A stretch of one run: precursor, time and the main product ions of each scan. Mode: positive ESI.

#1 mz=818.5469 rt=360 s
184.074 910
635.493 169
645.484 180
646.490 176
647.494 116
759.483 250
769.477 153
770.492 210
801.559 132
804.546 333
805.558 288
806.568 999
807.568 977
808.583 688

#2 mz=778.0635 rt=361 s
184.073 224
544.517 21
594.532 23
645.483 69
668.494 71
719.480 20
727.570 371
732.545 999
733.561 67
769.459 51
769.486 62
778.059 106

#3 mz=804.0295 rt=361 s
184.073 671
185.080 94
413.265 663
414.272 116
621.483 419
745.450 122
745.486 262
779.467 227
782.570 999
782.624 114
783.566 871
783.603 179
784.527 114
784.568 412

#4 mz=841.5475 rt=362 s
184.073 109
782.548 66
782.577 57
783.568 999
795.515 25
828.553 65
841.548 37

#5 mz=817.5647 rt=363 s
184.074 177
645.486 116
759.574 72
769.475 161
806.568 999
807.573 114
808.580 64
809.582 70
810.583 34

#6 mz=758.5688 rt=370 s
86.097 20
124.999 45
166.063 10
184.072 389
184.857 40
184.965 11
185.064 39
185.167 20
478.328 11
496.338 44
502.329 15
575.503 15
756.149 117
758.564 999

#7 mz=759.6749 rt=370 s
86.097 48
125.000 118
166.063 20
184.072 999
184.856 60
184.961 54
185.074 396
496.339 34
497.342 49
503.330 20
576.506 29
757.149 190

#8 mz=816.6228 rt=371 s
184.074 127
758.569 999
816.622 201

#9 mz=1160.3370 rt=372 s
184.073 23
597.492 48
598.485 37
721.483 69
722.486 48
758.569 197
759.570 37
780.549 941
781.550 607
782.562 245
804.551 142
1160.326 999

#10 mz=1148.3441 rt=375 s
184.073 60
597.481 21
721.481 72
722.489 24
758.569 999
759.544 27
759.577 40
780.552 963
781.558 96
784.578 30
806.571 38
1148.338 463

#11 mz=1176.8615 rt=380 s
184.071 55
784.579 999
785.588 470
786.593 81
806.566 133
807.570 55

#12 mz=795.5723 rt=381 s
184.073 177
623.501 104
736.497 20
747.491 136
784.586 999
785.589 92
786.584 28
795.583 588

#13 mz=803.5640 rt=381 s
184.074 19
413.266 126
478.335 60
502.334 26
504.349 32
528.339 60
575.497 23
601.512 41
675.433 22
716.525 48
763.464 12
784.572 30
800.998 14
803.557 999

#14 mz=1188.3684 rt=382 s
184.073 97
623.502 32
624.503 37
747.493 67
748.499 40
772.583 72
773.591 50
784.583 960
785.587 732
786.591 215
806.566 878
807.570 844
808.577 365
1188.361 999

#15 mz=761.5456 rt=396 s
86.097 43
125.000 106
184.072 999
184.856 24
184.961 56
185.075 400
496.339 34
497.343 45
578.522 26
759.157 192

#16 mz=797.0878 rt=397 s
124.999 30
184.073 999
185.077 260
186.078 97
650.524 24
760.586 188
761.581 182
782.568 204
783.575 180

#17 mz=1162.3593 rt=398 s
599.494 34
723.493 88
760.583 77
761.582 25
770.605 61
782.565 999
783.566 82
1162.351 800

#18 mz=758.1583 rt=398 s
125.001 29
184.074 999
185.077 68
740.612 23

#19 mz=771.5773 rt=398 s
184.074 999
185.077 167
599.503 40
723.495 74
760.586 506
761.586 29
769.139 31

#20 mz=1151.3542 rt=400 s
184.075 109
723.501 60
760.579 988
761.568 35
761.603 85
762.595 35
769.580 35
782.568 999
783.571 199
808.588 54
836.587 61
856.567 47
1147.695 43
1151.360 987

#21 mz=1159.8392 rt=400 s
184.072 44
760.569 37
760.587 133
761.606 91
762.581 36
768.596 36
782.549 91
782.568 93
783.570 45
784.565 62
786.603 50
808.556 49
857.621 32
1159.850 999

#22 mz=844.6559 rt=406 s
184.073 104
786.599 999
844.652 214

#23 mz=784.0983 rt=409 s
125.004 39
184.074 999
185.073 42
759.567 22
759.581 37
765.667 23
766.657 30
780.540 23
782.545 23
782.570 46

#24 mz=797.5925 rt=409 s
184.074 358
185.077 34
603.531 27
625.514 92
749.510 158
786.601 999
787.603 89

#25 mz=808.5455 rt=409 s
146.982 76
603.533 185
625.516 683
749.508 999
786.600 32
787.602 34
805.996 37

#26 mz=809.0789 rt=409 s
146.981 128
184.074 220
465.239 36
603.532 229
604.542 80
625.513 848
626.518 371
749.508 999
750.515 566
786.604 192
787.603 156
788.612 68
805.990 32
809.085 484

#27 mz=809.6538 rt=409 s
146.982 58
184.073 999
604.536 112
625.511 99
626.519 489
749.510 85
750.512 706
786.601 53
791.643 58

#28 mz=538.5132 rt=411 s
236.237 177
252.269 41
254.250 28
264.269 510
281.051 22
282.280 70
283.052 27
490.506 29
502.501 112
520.511 999

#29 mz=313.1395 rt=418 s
65.041 21
88.114 51
91.056 752
102.127 23
149.024 999
170.045 25
205.088 360
239.070 128
296.194 22
296.216 33

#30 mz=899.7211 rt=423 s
184.074 72
812.618 999
817.599 44

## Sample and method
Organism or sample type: Homo sapiens
Treatment: peak exercise
Clinical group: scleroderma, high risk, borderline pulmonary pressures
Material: plasma
Method: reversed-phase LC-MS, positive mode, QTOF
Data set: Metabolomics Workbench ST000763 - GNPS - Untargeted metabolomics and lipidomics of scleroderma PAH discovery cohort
